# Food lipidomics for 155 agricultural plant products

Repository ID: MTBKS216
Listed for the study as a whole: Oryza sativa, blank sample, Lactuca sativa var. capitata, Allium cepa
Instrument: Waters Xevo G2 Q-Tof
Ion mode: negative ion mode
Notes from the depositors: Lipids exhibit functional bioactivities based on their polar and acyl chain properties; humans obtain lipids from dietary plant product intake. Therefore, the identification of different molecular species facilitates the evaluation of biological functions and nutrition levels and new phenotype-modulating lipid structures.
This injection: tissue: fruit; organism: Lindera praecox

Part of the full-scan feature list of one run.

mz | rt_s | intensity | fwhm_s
734.4597 | 667 | 2.9e2 | 4
299.1978 | 667 | 4.1e2 | 3
699.5116 | 667 | 3.0e2 | 3
197.8081 | 667 | 3.7e2 | 3
756.4378 | 668 | 4.2e2 | 3
219.8458 | 668 | 2.4e2 | 3
195.8136 | 668 | 2.8e2 | 2
182.8377 | 668 | 1.7e2 | 1
669.4538 | 669 | 7.1e2 | 4
697.4841 | 669 | 5.5e2 | 3
146.9646 | 669 | 3.2e2 | 5
734.4447 | 669 | 3.1e2 | 6
673.4803 | 670 | 4.2e2 | 2
377.2725 | 670 | 1.7e2 | 2
669.4445 | 670 | 5.3e2 | 3
322.7135 | 671 | 3.7e2 | 7
219.8430 | 671 | 2.8e2 | 1
123.0559 | 671 | 2.2e2 | 3
693.4461 | 671 | 6.9e2 | 1
148.0552 | 671 | 2.6e2 | 1
699.4887 | 671 | 1.9e2 | 3
754.4274 | 671 | 1.5e2 | 2
199.8040 | 671 | 1.5e2 | 2
144.8849 | 672 | 2.8e2 | 2
134.0374 | 672 | 1.6e2 | 2
756.4502 | 672 | 3.1e2 | 4
734.4571 | 672 | 3.1e2 | 2
324.7121 | 672 | 2.5e2 | 2
755.5655 | 672 | 1.7e2 | 2
693.4357 | 673 | 3.5e2 | 2
673.4724 | 673 | 4.0e2 | 2
320.7156 | 673 | 2.4e2 | 2
293.1763 | 673 | 1.9e2 | 2
199.8078 | 674 | 2.5e2 | 2
485.2835 | 674 | 1.8e2 | 4
221.8431 | 674 | 2.0e2 | 2
697.4761 | 675 | 5.6e2 | 3
322.7173 | 675 | 4.5e2 | 2
693.4529 | 675 | 4.1e2 | 3
197.8016 | 675 | 2.1e2 | 2
162.8937 | 675 | 4.8e2 | 2
320.7200 | 675 | 3.0e2 | 2
754.4145 | 675 | 2.4e2 | 2
734.4715 | 675 | 2.4e2 | 3
187.9410 | 676 | 2.4e2 | 3
120.0573 | 676 | 1.6e2 | 3
136.0499 | 676 | 1.6e2 | 3
732.4445 | 676 | 2.2e2 | 1
697.4828 | 677 | 5.9e2 | 3
694.4497 | 677 | 2.9e2 | 5
109.0397 | 677 | 5.1e2 | 2
669.4555 | 678 | 3.9e2 | 2
195.8118 | 678 | 3.2e2 | 1
757.4388 | 678 | 1.5e2 | 2
673.4601 | 679 | 5.1e2 | 1
243.8991 | 679 | 1.9e2 | 3
182.8377 | 679 | 2.6e2 | 2
197.8071 | 679 | 3.4e2 | 2
755.5646 | 679 | 1.7e2 | 2
219.8425 | 679 | 3.5e2 | 4
734.4534 | 679 | 3.3e2 | 3
670.4547 | 679 | 2.4e2 | 3
109.0400 | 680 | 6.5e2 | 2
756.4336 | 680 | 3.6e2 | 2
758.4543 | 680 | 2.7e2 | 4
300.2055 | 680 | 2.0e2 | 3
146.9645 | 680 | 6.2e2 | 2
137.0063 | 680 | 2.1e2 | 2
324.7141 | 680 | 2.0e2 | 3
299.2037 | 681 | 5.0e2 | 6
142.8839 | 681 | 3.4e2 | 3
735.4794 | 681 | 2.0e2 | 2
669.4445 | 682 | 6.4e2 | 3
322.7187 | 682 | 2.8e2 | 1
758.4621 | 682 | 2.6e2 | 3
694.4547 | 682 | 2.3e2 | 4
134.0336 | 682 | 1.9e2 | 1
672.4727 | 682 | 4.9e2 | 1
144.8816 | 682 | 4.4e2 | 2
783.5869 | 682 | 1.7e2 | 1
697.4732 | 682 | 5.0e2 | 2
197.8062 | 683 | 3.3e2 | 4
669.4430 | 684 | 4.6e2 | 4
195.8141 | 684 | 2.7e2 | 2
698.4784 | 684 | 1.6e2 | 3
758.4727 | 684 | 3.3e2 | 2
201.9593 | 684 | 1.8e2 | 2
693.4482 | 685 | 5.6e2 | 2
670.4469 | 685 | 3.0e2 | 1
320.7151 | 685 | 3.1e2 | 3
324.7149 | 685 | 2.2e2 | 2
673.4789 | 686 | 4.1e2 | 1
697.4755 | 686 | 4.1e2 | 2
219.8466 | 686 | 3.0e2 | 4
699.4907 | 686 | 1.7e2 | 3
756.4583 | 687 | 3.5e2 | 4
670.4760 | 687 | 1.6e2 | 3
199.8052 | 687 | 3.3e2 | 2
243.8992 | 687 | 2.6e2 | 3
221.8450 | 688 | 2.1e2 | 3
669.4561 | 688 | 6.2e2 | 5
162.8969 | 688 | 2.3e2 | 3
136.0535 | 688 | 2.3e2 | 2
757.4494 | 688 | 1.9e2 | 4
123.0547 | 689 | 2.4e2 | 3
134.0372 | 689 | 1.8e2 | 4
299.2038 | 690 | 5.8e2 | 2
148.0497 | 690 | 2.1e2 | 1
159.9725 | 690 | 1.8e2 | 3
735.4819 | 690 | 1.6e2 | 2
694.4597 | 690 | 2.3e2 | 2
734.4607 | 690 | 4.1e2 | 4
756.4403 | 690 | 2.1e2 | 2
697.4900 | 691 | 3.8e2 | 2
144.8812 | 691 | 2.6e2 | 3
146.9658 | 691 | 3.6e2 | 2
758.4705 | 691 | 2.8e2 | 2
136.0521 | 692 | 2.1e2 | 2
377.2809 | 692 | 1.9e2 | 3
123.0542 | 692 | 2.6e2 | 2
319.2231 | 692 | 2.4e2 | 2
699.4963 | 692 | 1.9e2 | 2
157.9310 | 693 | 1.5e2 | 2
139.0122 | 693 | 2.5e2 | 2
121.0425 | 693 | 2.0e2 | 1
791.4210 | 693 | 1.8e2 | 1
199.8061 | 693 | 1.5e2 | 2
697.4848 | 693 | 4.5e2 | 5
197.8062 | 693 | 3.4e2 | 1
187.9388 | 694 | 2.6e2 | 2
697.4746 | 694 | 3.4e2 | 2
758.4688 | 694 | 3.0e2 | 3
756.4250 | 694 | 2.7e2 | 2
780.4547 | 694 | 2.4e2 | 2
109.0402 | 695 | 7.3e2 | 6
324.7084 | 695 | 1.5e2 | 4
324.7148 | 695 | 3.7e2 | 2
146.9652 | 695 | 2.9e2 | 1
699.4897 | 695 | 2.1e2 | 4
195.8126 | 696 | 2.6e2 | 7
739.4574 | 696 | 4.1e2 | 2
142.8830 | 696 | 2.0e2 | 2
144.8800 | 696 | 4.1e2 | 3
299.2094 | 696 | 3.9e2 | 3
696.4777 | 697 | 6.2e2 | 1
219.8469 | 697 | 3.9e2 | 2
734.4648 | 697 | 3.5e2 | 5
123.0569 | 697 | 2.5e2 | 2
299.2017 | 697 | 6.3e2 | 2
148.0516 | 697 | 2.5e2 | 2
755.5570 | 697 | 2.3e2 | 2
698.4816 | 697 | 3.6e2 | 4
245.9493 | 697 | 2.0e2 | 2
669.4436 | 697 | 4.4e2 | 3
758.4559 | 697 | 2.3e2 | 5
696.4695 | 698 | 4.8e2 | 3
670.4574 | 698 | 3.8e2 | 3
136.0518 | 698 | 2.1e2 | 3
694.4515 | 698 | 1.7e2 | 2
199.8062 | 698 | 2.2e2 | 1
320.7130 | 698 | 5.7e2 | 2
195.8096 | 698 | 4.3e2 | 3
756.4476 | 699 | 2.5e2 | 2
197.8085 | 699 | 3.9e2 | 5
322.7100 | 699 | 3.9e2 | 2
142.8815 | 699 | 3.1e2 | 2
187.9438 | 700 | 2.3e2 | 1
137.0039 | 700 | 2.7e2 | 1
697.4840 | 700 | 3.1e2 | 2
106.0413 | 701 | 3.6e2 | 2
107.0207 | 701 | 2.8e2 | 2
146.9649 | 701 | 2.1e2 | 4
739.4567 | 701 | 1.7e2 | 2
320.7169 | 701 | 4.3e2 | 5
142.8774 | 701 | 3.7e2 | 1
693.4552 | 701 | 5.5e2 | 4
674.4787 | 702 | 2.6e2 | 2
673.4777 | 702 | 2.8e2 | 3
159.9759 | 702 | 5.4e2 | 2
756.4378 | 702 | 3.1e2 | 2
187.9391 | 703 | 2.8e2 | 2
735.4713 | 703 | 2.2e2 | 2
130.0416 | 703 | 1.7e2 | 2
109.0401 | 703 | 6.9e2 | 5
759.4676 | 703 | 3.6e2 | 2
144.8842 | 703 | 3.0e2 | 4
670.4580 | 703 | 2.7e2 | 2
219.8455 | 703 | 1.8e2 | 2
199.8068 | 703 | 1.6e2 | 3
763.4470 | 703 | 1.7e2 | 4
146.9675 | 704 | 2.4e2 | 2
221.8475 | 704 | 1.6e2 | 3
123.0570 | 704 | 7.2e2 | 1
195.8086 | 704 | 2.9e2 | 4
763.4667 | 706 | 1.5e2 | 3
696.4632 | 706 | 6.6e2 | 3
322.7126 | 706 | 3.6e2 | 8
106.0411 | 706 | 1.9e2 | 2
257.8248 | 706 | 1.8e2 | 2
148.0550 | 706 | 2.1e2 | 2
324.7149 | 706 | 2.5e2 | 2
146.8782 | 707 | 2.6e2 | 2
219.8458 | 707 | 2.4e2 | 2
146.9658 | 707 | 4.1e2 | 1
123.0547 | 707 | 2.0e2 | 5
696.4755 | 707 | 5.2e2 | 2
669.4498 | 707 | 5.0e2 | 12
197.8085 | 707 | 4.9e2 | 3
780.4458 | 707 | 2.8e2 | 2
144.8822 | 708 | 2.6e2 | 3
697.4790 | 708 | 4.7e2 | 6
672.4668 | 708 | 7.1e2 | 9
142.8803 | 708 | 2.4e2 | 4
160.8405 | 708 | 2.0e2 | 3
694.4522 | 708 | 1.6e2 | 3
137.0350 | 708 | 1.5e2 | 1
299.2036 | 709 | 7.0e2 | 6
754.4289 | 709 | 2.4e2 | 3
101.9365 | 709 | 1.6e2 | 3
324.7200 | 709 | 4.9e2 | 2
216.8807 | 709 | 2.6e2 | 2
197.8126 | 709 | 1.8e2 | 2
139.0061 | 710 | 1.9e2 | 2
109.0373 | 710 | 4.9e2 | 2
673.4727 | 710 | 3.7e2 | 1
142.8836 | 710 | 3.0e2 | 1
694.4566 | 710 | 1.9e2 | 2
146.9618 | 711 | 2.7e2 | 2
322.7183 | 711 | 3.9e2 | 4
320.7177 | 711 | 3.8e2 | 5
755.4315 | 711 | 1.6e2 | 2
197.8082 | 712 | 2.9e2 | 3
734.4603 | 712 | 2.3e2 | 6
159.9763 | 712 | 2.1e2 | 1
698.4904 | 712 | 1.6e2 | 3
146.9670 | 712 | 4.5e2 | 2
783.5816 | 712 | 1.7e2 | 3
219.8457 | 712 | 3.5e2 | 2
106.0412 | 712 | 1.7e2 | 4
696.4660 | 713 | 6.5e2 | 3
144.8811 | 713 | 3.2e2 | 8
698.4802 | 714 | 2.3e2 | 3
758.4600 | 714 | 2.3e2 | 4
693.4502 | 714 | 3.3e2 | 3
171.0636 | 714 | 3.2e2 | 2
694.4531 | 714 | 2.4e2 | 2
121.0407 | 715 | 1.8e2 | 3
783.5986 | 715 | 3.2e2 | 1
180.8378 | 715 | 7.1e2 | 3
673.4641 | 715 | 5.8e2 | 2
673.4753 | 715 | 4.0e2 | 3
322.7124 | 716 | 3.2e2 | 3
101.9373 | 716 | 1.7e2 | 2
195.8116 | 716 | 4.1e2 | 2
142.8822 | 716 | 2.8e2 | 11
219.8459 | 717 | 2.7e2 | 2
324.7124 | 717 | 2.0e2 | 2
697.4814 | 717 | 4.4e2 | 6
221.8415 | 717 | 1.8e2 | 2
670.4652 | 718 | 2.6e2 | 2
757.4413 | 718 | 2.1e2 | 1
299.2036 | 718 | 4.8e2 | 3
148.0501 | 718 | 3.2e2 | 1
144.8844 | 718 | 2.4e2 | 2
197.8138 | 718 | 2.0e2 | 2
133.0482 | 718 | 1.6e2 | 2
121.0362 | 719 | 4.7e2 | 1
130.0424 | 719 | 2.3e2 | 4
201.9569 | 719 | 1.8e2 | 4
231.9336 | 719 | 3.2e2 | 2
144.8788 | 719 | 3.1e2 | 2
699.4964 | 720 | 2.1e2 | 2
783.5872 | 720 | 1.7e2 | 3
146.9680 | 720 | 3.4e2 | 4
157.0514 | 720 | 2.2e2 | 1
669.4542 | 720 | 5.5e2 | 2
673.4785 | 720 | 2.3e2 | 3
693.4553 | 721 | 4.8e2 | 5
696.4658 | 721 | 6.5e2 | 3
319.2271 | 721 | 1.8e2 | 2
221.8413 | 721 | 1.6e2 | 2
758.4724 | 721 | 3.8e2 | 1
694.4358 | 721 | 1.9e2 | 2
219.8427 | 721 | 2.6e2 | 2
199.7990 | 722 | 1.6e2 | 3
756.4359 | 722 | 5.4e2 | 3
698.4801 | 723 | 2.5e2 | 2
123.0585 | 723 | 1.5e2 | 1
320.7145 | 723 | 4.9e2 | 4
146.9646 | 723 | 1.9e2 | 2
696.4814 | 724 | 5.2e2 | 2
197.8082 | 724 | 3.7e2 | 4
219.8448 | 724 | 2.7e2 | 3
299.1994 | 724 | 6.0e2 | 2
780.4383 | 724 | 3.3e2 | 3
187.9459 | 724 | 2.6e2 | 3
159.8956 | 724 | 1.9e2 | 2
669.4521 | 724 | 4.8e2 | 6
195.8081 | 724 | 3.4e2 | 2
144.8818 | 725 | 3.2e2 | 6
127.0499 | 726 | 1.6e2 | 2
670.4499 | 726 | 2.5e2 | 4
673.4599 | 726 | 2.4e2 | 3
320.7117 | 726 | 2.2e2 | 2
758.4685 | 726 | 3.9e2 | 3
136.0444 | 726 | 2.6e2 | 2
142.8812 | 727 | 2.3e2 | 3
697.4784 | 727 | 6.8e2 | 2
219.8455 | 727 | 2.6e2 | 3
320.7229 | 727 | 4.3e2 | 2
344.1834 | 727 | 1.7e2 | 2
142.8853 | 727 | 2.9e2 | 3
187.9402 | 727 | 2.9e2 | 2
255.8239 | 727 | 1.5e2 | 3
699.5036 | 728 | 2.7e2 | 2
322.7195 | 728 | 4.5e2 | 2
123.0553 | 728 | 1.9e2 | 1
783.5842 | 728 | 1.6e2 | 2
146.9645 | 729 | 4.8e2 | 3
144.8754 | 729 | 2.1e2 | 4
162.8410 | 729 | 1.8e2 | 2
109.0418 | 729 | 5.8e2 | 3
299.2066 | 729 | 3.6e2 | 3
672.4737 | 730 | 6.9e2 | 2
698.4943 | 731 | 2.3e2 | 3
130.0467 | 731 | 2.9e2 | 1
197.8090 | 731 | 1.7e2 | 2
221.8405 | 731 | 1.7e2 | 1
219.8441 | 732 | 3.7e2 | 2
763.4475 | 732 | 2.2e2 | 1
697.4755 | 732 | 4.4e2 | 3
769.3811 | 732 | 2.1e2 | 3
672.4662 | 733 | 6.1e2 | 2
299.2034 | 733 | 5.9e2 | 2
322.7133 | 733 | 4.5e2 | 2
753.4069 | 733 | 1.6e2 | 2
696.4701 | 733 | 7.3e2 | 12
758.4670 | 733 | 7.0e2 | 1
755.4447 | 733 | 1.8e2 | 1
159.9776 | 734 | 2.2e2 | 2
669.4596 | 734 | 4.5e2 | 4
144.8796 | 734 | 2.1e2 | 2
124.0522 | 734 | 2.2e2 | 2
324.7107 | 734 | 1.5e2 | 2
697.4829 | 734 | 4.9e2 | 4
187.9453 | 734 | 4.9e2 | 1
322.7182 | 735 | 3.4e2 | 3
299.1993 | 736 | 3.7e2 | 3
136.0482 | 736 | 3.1e2 | 1
698.4888 | 736 | 2.4e2 | 6
324.7199 | 736 | 2.0e2 | 2
693.4565 | 736 | 5.1e2 | 3
159.8926 | 736 | 1.9e2 | 2
754.4277 | 736 | 2.5e2 | 1
672.4671 | 737 | 7.2e2 | 6
697.4753 | 737 | 4.7e2 | 4
144.8817 | 737 | 3.7e2 | 10
699.4856 | 737 | 3.5e2 | 3
219.8418 | 737 | 2.3e2 | 1
197.8073 | 737 | 2.2e2 | 4
101.9322 | 737 | 1.8e2 | 1
729.4283 | 737 | 1.7e2 | 2
669.4466 | 738 | 6.2e2 | 4
221.8393 | 738 | 1.8e2 | 2
160.8904 | 738 | 1.7e2 | 2
182.8368 | 738 | 2.5e2 | 1
159.9773 | 738 | 3.5e2 | 2
324.7157 | 738 | 2.4e2 | 2
231.9361 | 738 | 2.1e2 | 2
673.4845 | 739 | 4.0e2 | 2
734.4620 | 739 | 2.7e2 | 5
299.1970 | 740 | 4.4e2 | 2
137.0104 | 740 | 1.9e2 | 2
755.4361 | 740 | 2.2e2 | 3
697.4836 | 740 | 5.3e2 | 3
148.0477 | 740 | 1.8e2 | 3
221.8424 | 740 | 1.6e2 | 1
693.4524 | 740 | 4.3e2 | 4
758.4574 | 740 | 3.5e2 | 2
199.8054 | 741 | 2.5e2 | 3
672.4761 | 741 | 6.2e2 | 3
673.4707 | 741 | 5.6e2 | 1
182.8370 | 742 | 1.8e2 | 4
759.4756 | 742 | 2.1e2 | 1
670.4497 | 742 | 1.7e2 | 1
121.0422 | 742 | 1.5e2 | 6
219.8431 | 742 | 4.1e2 | 2
756.4577 | 742 | 3.3e2 | 3
135.0557 | 742 | 2.5e2 | 1
735.4625 | 742 | 1.6e2 | 3
195.8130 | 742 | 2.9e2 | 4
732.4464 | 742 | 2.5e2 | 3
142.8786 | 743 | 3.8e2 | 1
320.7144 | 743 | 6.9e2 | 2
109.0418 | 744 | 5.9e2 | 7
134.8950 | 744 | 2.5e2 | 2
783.5867 | 744 | 2.3e2 | 1
780.4555 | 744 | 2.1e2 | 4
485.2895 | 744 | 1.7e2 | 2
320.7212 | 744 | 4.1e2 | 4
